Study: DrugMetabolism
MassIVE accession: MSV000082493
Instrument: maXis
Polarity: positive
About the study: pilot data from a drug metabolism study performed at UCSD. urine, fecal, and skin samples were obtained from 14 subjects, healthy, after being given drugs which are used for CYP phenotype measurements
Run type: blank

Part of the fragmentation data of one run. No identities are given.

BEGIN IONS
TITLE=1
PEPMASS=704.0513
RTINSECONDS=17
644.0113 999
645.0183 155
602.0188 46
646.0122 31
END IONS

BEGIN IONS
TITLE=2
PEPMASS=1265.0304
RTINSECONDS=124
644.0126 999
645.0095 254
645.9993 108
336.9565 90
874.2365 78
643.9484 76
896.2094 72
922.3415 65
892.6093 62
1182.6248 55
900.1876 42
1093.5428 42
644.5214 39
1095.3546 39
1095.8304 39
END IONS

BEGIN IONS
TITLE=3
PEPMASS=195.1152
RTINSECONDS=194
195.1154 999
139.0502 80
125.0349 78
113.9401 58
135.0494 58
154.0703 54
152.9730 51
190.9856 51
147.9584 39
177.0257 39
170.9792 29
END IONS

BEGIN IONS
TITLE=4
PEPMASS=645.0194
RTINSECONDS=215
645.0129 999
336.8878 400
301.0715 390
83.0185 343
440.8618 333
450.2546 333
422.7025 276
476.7460 247
399.0010 238
624.9405 238
400.8209 228
641.0062 228
236.1608 219
307.0870 219
361.9504 219
184.8940 209
505.8581 200
577.9560 200
250.1695 162
400.7839 162
END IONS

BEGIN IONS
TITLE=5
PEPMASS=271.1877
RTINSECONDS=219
271.1913 999
195.1387 158
254.2033 90
183.0829 83
255.1662 72
151.1311 55
206.9318 44
END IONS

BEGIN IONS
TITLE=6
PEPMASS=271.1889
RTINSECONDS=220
271.1878 999
255.1638 129
155.0091 44
END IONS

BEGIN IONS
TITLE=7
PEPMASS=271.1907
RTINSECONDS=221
256.2562 999
205.0139 709
118.9902 579
120.9535 579
240.2384 565
199.2350 492
145.0951 463
209.9693 449
107.0832 391
END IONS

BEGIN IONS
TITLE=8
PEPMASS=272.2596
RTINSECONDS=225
254.2489 999
272.2605 853
255.2518 308
256.2578 206
206.9674 105
228.2319 105
250.9438 84
210.8692 72
242.9506 72
END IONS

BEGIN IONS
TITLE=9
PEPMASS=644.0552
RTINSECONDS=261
462.2506 999
274.8756 722
355.1624 722
554.9682 680
370.0582 574
392.8078 574
521.7776 574
344.8304 553
523.1116 531
598.7015 531
117.9574 510
503.1167 467
530.6302 404
587.1779 382
END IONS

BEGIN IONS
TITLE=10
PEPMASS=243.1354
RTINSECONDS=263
243.1375 999
181.9751 115
222.0968 112
116.0692 92
98.9853 70
83.0243 53
END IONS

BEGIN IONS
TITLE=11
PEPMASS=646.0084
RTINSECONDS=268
644.0124 999
642.7004 111
256.9032 78
448.7723 73
531.6974 73
361.1362 69
469.7805 69
494.0801 64
508.8021 60
188.9165 58
198.9448 58
490.1557 58
638.8058 58
143.0546 55
444.8193 53
464.8434 53
419.7815 49
498.6653 49
453.0466 40
369.8169 36
617.0072 36
END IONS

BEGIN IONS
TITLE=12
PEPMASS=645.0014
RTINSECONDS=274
436.3890 999
249.9003 864
359.7804 810
557.6737 810
314.7765 783
433.1180 756
577.1804 756
617.0322 729
127.9509 675
358.8105 648
508.8857 648
621.7637 648
422.8638 540
386.6887 513
582.8265 432
END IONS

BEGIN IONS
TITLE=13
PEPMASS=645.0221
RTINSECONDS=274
253.0760 999
628.1957 916
200.9443 770
431.8279 770
310.3003 749
381.2012 728
488.0253 708
522.2451 708
288.1996 687
416.7639 666
418.8409 666
434.8716 500
462.0134 479
541.8200 437
316.7851 354
END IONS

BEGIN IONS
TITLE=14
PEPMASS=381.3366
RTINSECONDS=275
167.0972 999
171.0683 874
285.1160 853
226.0304 749
129.0455 707
320.2259 666
363.3161 604
156.9183 562
145.0976 520
379.2541 500
321.2360 458
END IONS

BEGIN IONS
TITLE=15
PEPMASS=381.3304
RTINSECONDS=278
381.3324 999
371.0608 178
312.8721 128
247.9046 117
309.9919 106
196.8647 96
235.1527 96
323.2416 90
137.0556 64
END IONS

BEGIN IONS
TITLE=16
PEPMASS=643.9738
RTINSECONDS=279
550.6658 999
196.9196 869
410.8244 782
318.9038 716
534.2216 716
439.2045 673
553.1452 652
314.8434 630
256.8204 608
537.3464 608
410.7920 586
534.3163 521
623.0180 521
373.1565 500
391.9815 500
419.1786 478
432.1672 413
END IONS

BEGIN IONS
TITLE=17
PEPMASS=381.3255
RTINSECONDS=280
379.2864 999
325.0374 794
193.0986 681
363.3132 636
365.2184 636
116.9677 590
205.0848 522
186.8983 431
360.7507 431
END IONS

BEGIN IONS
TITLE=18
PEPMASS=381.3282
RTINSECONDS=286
381.3312 999
324.1322 99
363.3109 99
228.0461 76
268.9933 66
265.8596 58
145.0407 56
267.8328 51
280.0981 51
365.2920 47
155.0800 45
226.8925 45
371.1837 45
228.9370 43
283.1667 43
338.8421 43
303.8224 41
358.8214 39
341.3187 35
END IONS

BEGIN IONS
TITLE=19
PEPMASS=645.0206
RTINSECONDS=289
560.6776 999
527.9431 692
535.0833 692
311.1478 673
534.2056 653
326.7644 557
299.8733 519
483.6597 519
506.8095 519
310.8963 500
585.6339 500
392.3035 480
602.1564 480
177.0010 461
498.7917 461
374.2974 442
492.8221 442
642.0936 403
344.8283 384
END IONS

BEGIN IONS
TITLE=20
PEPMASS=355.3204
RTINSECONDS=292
331.3060 999
313.2939 595
332.3032 205
355.3215 187
353.2670 152
153.1649 140
111.0578 134
127.0917 128
150.0906 125
168.1288 125
77.0040 121
75.0234 112
115.0705 112
275.2355 112
131.0866 109
349.2440 109
161.0965 106
99.0604 103
181.1970 103
353.2264 100
80.9494 93
98.0457 90
93.0350 87
120.9851 87
293.0596 84
97.0945 81
242.0460 81
315.2865 75
351.3132 68
101.0383 50
END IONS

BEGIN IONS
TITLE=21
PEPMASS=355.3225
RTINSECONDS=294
331.3066 999
77.0031 454
313.2890 308
113.0786 295
332.3063 180
163.1204 152
295.2756 132
289.1648 122
117.0760 119
267.2613 115
135.0848 112
121.0668 108
214.9051 102
239.0659 98
296.2802 98
101.0374 95
331.9047 95
131.0688 91
288.9196 88
123.0619 85
80.9463 71
311.2769 71
169.1953 68
199.1827 68
82.9434 61
END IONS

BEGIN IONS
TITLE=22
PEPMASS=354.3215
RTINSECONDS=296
331.3027 999
313.2833 234
332.2993 199
129.0690 170
159.1113 129
299.8194 126
131.0876 123
97.0504 117
99.0612 117
90.9778 108
181.1211 108
339.2266 108
210.9712 105
189.1683 103
126.0279 100
329.9150 100
113.0766 97
118.0751 97
77.0076 94
330.8854 94
127.0990 91
268.8452 91
141.9586 88
314.3044 85
349.3174 85
155.1227 82
251.2670 82
201.9948 79
295.2819 79
313.2006 79
229.0014 73
237.1937 73
281.9672 73
328.9866 73
329.2813 73
83.0194 70
END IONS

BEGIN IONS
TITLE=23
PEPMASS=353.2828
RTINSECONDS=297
331.3054 999
113.0776 262
332.3066 193
77.0011 166
117.0741 153
313.3019 153
131.0914 151
349.3124 147
149.1000 132
147.0820 130
291.1552 90
314.2832 88
126.0296 86
333.3082 82
292.7854 78
351.1740 78
295.2759 76
108.0888 71
175.1625 67
114.0801 65
115.0350 63
175.0119 63
130.0732 61
127.0913 59
313.3890 46
98.9196 40
END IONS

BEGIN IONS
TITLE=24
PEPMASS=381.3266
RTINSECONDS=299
381.3316 999
364.3232 66
365.3097 62
282.0733 61
295.1919 61
223.9409 54
343.2073 49
82.9440 42
336.9545 42
238.8827 36
363.3307 36
END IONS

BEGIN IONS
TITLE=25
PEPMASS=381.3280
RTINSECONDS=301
381.3302 999
176.9837 92
145.0408 83
127.0314 81
330.0042 81
363.3169 81
365.3252 70
190.8610 59
333.0815 56
200.0380 54
260.8343 54
185.2105 50
379.2374 41
END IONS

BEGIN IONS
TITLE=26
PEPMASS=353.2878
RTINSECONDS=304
331.3037 999
313.2932 374
295.2852 146
332.3050 146
117.0715 124
295.2408 124
217.2005 118
77.0042 107
243.2223 107
332.3347 102
95.0149 99
135.0895 99
99.0594 96
113.0735 96
107.9665 94
97.0452 91
143.0888 85
226.1992 85
197.2236 80
292.2556 80
270.0340 77
312.3609 77
114.1266 74
236.2100 74
149.0962 69
205.1975 55
314.2921 55
147.0846 44
END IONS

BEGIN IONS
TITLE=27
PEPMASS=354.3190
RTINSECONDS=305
331.3014 999
354.3177 793
332.3050 333
313.2904 259
349.3109 241
117.0762 180
131.0860 153
99.0627 132
147.0844 130
113.0796 117
330.3765 117
109.0718 114
167.1770 107
97.0979 102
216.9186 99
135.0796 97
229.1987 94
239.2135 94
121.0671 86
229.0593 86
75.0309 84
129.0741 81
181.1988 81
195.1751 81
238.9547 79
300.1853 79
127.0883 76
254.8637 76
295.2641 76
296.2944 76
330.8820 76
89.0396 74
107.0506 71
167.1154 71
298.9849 71
77.0006 69
END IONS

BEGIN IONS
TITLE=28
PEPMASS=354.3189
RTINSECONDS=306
331.3003 999
313.2888 432
127.0950 203
332.3025 195
77.0004 189
129.0724 169
131.0906 147
231.2156 127
101.0395 121
293.2122 116
251.2734 110
349.3106 110
161.0968 107
96.0150 104
97.0984 104
181.1978 99
199.1478 96
312.8320 93
182.1955 90
295.2777 90
135.0781 87
226.0419 87
93.0388 85
246.2326 85
273.2230 85
314.3093 85
135.0242 79
312.3069 79
235.2420 76
296.2780 73
332.2584 73
293.2671 71
154.1763 68
223.1644 68
337.2133 68
311.2530 56
END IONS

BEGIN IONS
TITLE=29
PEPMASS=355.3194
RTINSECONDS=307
331.3060 999
313.2925 283
117.0738 196
332.3021 172
333.3031 144
349.3143 140
113.0773 113
295.2758 113
355.3206 94
77.0023 87
296.3267 87
314.2842 85
351.3278 77
146.9400 74
167.0931 74
78.0040 66
147.0816 66
114.0816 64
137.1320 64
353.2419 64
112.0668 59
296.2831 59
99.0612 55
148.0992 55
101.0424 53
353.2800 53
97.0457 51
245.0508 51
295.3127 49
131.0881 45
199.0999 45
353.3162 45
133.0940 43
286.2648 43
134.0893 40
289.2602 38
END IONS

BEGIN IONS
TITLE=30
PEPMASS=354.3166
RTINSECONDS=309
331.3026 999
338.3416 438
332.3089 413
313.2944 397
354.3160 284
135.0835 205
352.2154 192
80.9466 189
295.2864 176
113.0773 132
117.0754 132
139.1098 120
156.1378 120
149.0856 117
339.3497 117
80.0214 113
127.0961 113
349.3193 110
127.1461 107
333.3160 104
81.0677 98
111.1144 98
333.2919 98
222.0164 95
331.0192 95
79.0162 91
289.2494 91
75.0230 88
114.0779 82
129.0692 82
313.2596 82
254.8635 79
143.0912 76
89.0409 72
295.8677 72
83.0730 69
END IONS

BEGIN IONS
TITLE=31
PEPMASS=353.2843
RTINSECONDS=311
331.3027 999
313.2941 802
353.2844 356
77.0041 303
75.0245 256
131.0865 233
117.0747 226
314.2845 173
113.0757 156
150.0899 156
125.1299 146
332.3055 146
149.1004 133
295.2794 123
349.2726 123
103.0588 120
147.0879 113
313.2561 113
330.7108 113
99.0626 110
129.0701 103
97.0459 97
127.0882 93
155.1250 93
119.0693 90
135.0815 80
145.0968 77
351.3132 77
77.0196 73
313.7259 73
335.3331 70
349.3119 70
321.3091 57
END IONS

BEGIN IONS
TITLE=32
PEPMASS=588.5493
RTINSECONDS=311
588.5472 999
558.0139 290
451.7695 233
586.0569 216
303.1316 204
573.7943 199
226.8759 193
250.8867 193
250.9664 165
280.2702 165
366.1415 159
247.1185 153
546.2369 125
494.8541 119
186.9932 108
586.5267 102
414.8491 96
END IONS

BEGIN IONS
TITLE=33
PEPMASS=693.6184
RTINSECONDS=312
693.6174 999
677.6166 190
353.2730 184
521.6556 132
672.9877 123
691.4811 102
442.9823 99
506.0999 96
377.3023 93
398.8906 93
669.9524 93
313.8004 87
672.1563 87
226.9520 84
375.2933 81
212.9542 78
241.0489 75
440.3064 75
498.7060 75
514.9744 75
363.8322 72
360.9538 69
367.1511 69
370.8023 69
537.3553 69
495.2115 66
676.6108 63
413.0533 60
448.2290 60
635.0155 57
675.5829 51
END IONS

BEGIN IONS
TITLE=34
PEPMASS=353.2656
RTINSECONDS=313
331.3042 999
353.2700 754
332.2990 289
313.2902 251
147.0837 200
295.2761 154
117.0708 127
77.0039 116
349.3142 98
350.3155 88
111.1139 77
131.0885 70
331.2532 57
113.0265 50
131.0719 47
139.1451 47
201.1655 47
99.0389 46
141.0202 45
143.0947 45
93.0333 44
314.2979 44
102.0429 42
83.0769 41
97.0993 41
84.0890 37
227.1384 37
294.7925 37
333.3047 37
168.1367 36
331.1806 36
75.0231 35
99.1123 34
341.7320 34
114.0824 31
299.1666 30
END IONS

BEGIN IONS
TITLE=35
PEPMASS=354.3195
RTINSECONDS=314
331.3005 999
354.3207 585
313.2939 421
117.0732 260
111.1163 211
131.0888 169
314.2961 164
295.2784 136
113.0768 131
147.0830 126
261.2256 104
264.1159 102
139.1493 99
339.3383 92
251.2729 89
77.0039 87
209.2248 84
120.9703 82
275.2385 82
201.0457 79
294.2645 72
90.0444 69
332.3154 69
83.0796 67
142.1156 67
172.9942 67
245.2220 64
349.3154 64
330.7042 62
227.2264 57
296.2806 57
333.3143 55
159.1151 52
95.0141 50
338.1952 47
331.7811 45
END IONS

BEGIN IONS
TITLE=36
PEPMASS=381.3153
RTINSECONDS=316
363.3221 999
301.2352 563
80.9505 520
290.1139 408
321.0919 408
322.2073 408
145.0456 394
343.1725 394
379.2344 366
169.0185 309
181.0532 295
125.9544 281
326.7949 239
365.2897 225
END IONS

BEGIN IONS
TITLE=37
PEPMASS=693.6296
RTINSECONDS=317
171.0576 999
133.9832 974
416.7306 924
314.0758 799
675.6022 749
475.8399 724
458.7790 674
459.8191 649
353.2726 599
463.2613 599
261.2060 475
440.3362 475
678.5929 475
520.2639 449
271.1975 424
526.6766 424
END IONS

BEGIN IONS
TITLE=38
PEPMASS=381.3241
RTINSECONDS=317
348.2910 999
363.3323 879
379.2623 659
129.0448 639
336.3308 639
107.9638 559
364.3112 519
338.3394 419
225.0733 340
END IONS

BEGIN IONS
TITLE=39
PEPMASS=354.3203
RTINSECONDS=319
331.3040 999
354.3219 830
313.2950 394
332.3077 194
117.0729 131
295.2761 127
349.3125 126
95.0153 120
314.2981 118
132.0926 113
161.0963 86
80.9496 83
147.0827 73
251.2706 69
93.0339 61
115.0710 61
129.0536 61
194.1615 61
181.1909 59
75.0242 57
77.0075 54
131.0879 54
144.0854 54
243.2164 54
330.2921 53
113.0639 51
158.9683 51
178.1323 51
151.0931 49
232.1776 49
330.8638 48
78.0010 46
310.2910 45
311.2289 41
81.0194 38
312.0333 38
END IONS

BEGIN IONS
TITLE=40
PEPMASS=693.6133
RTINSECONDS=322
693.6171 999
284.2966 105
437.1888 105
325.3403 102
675.6200 102
274.1067 100
196.0992 94
584.7354 94
677.6127 89
501.2697 86
691.5755 86
676.6537 83
376.7439 77
604.0613 77
462.2899 75
678.5836 75
542.5164 72
434.7085 69
458.2963 66
200.9491 64
227.0116 61
328.2424 61
383.2183 61
379.3453 58
489.3548 58
669.0954 58
508.7229 53
522.0021 53
602.8373 53
676.5973 53
589.4132 47
END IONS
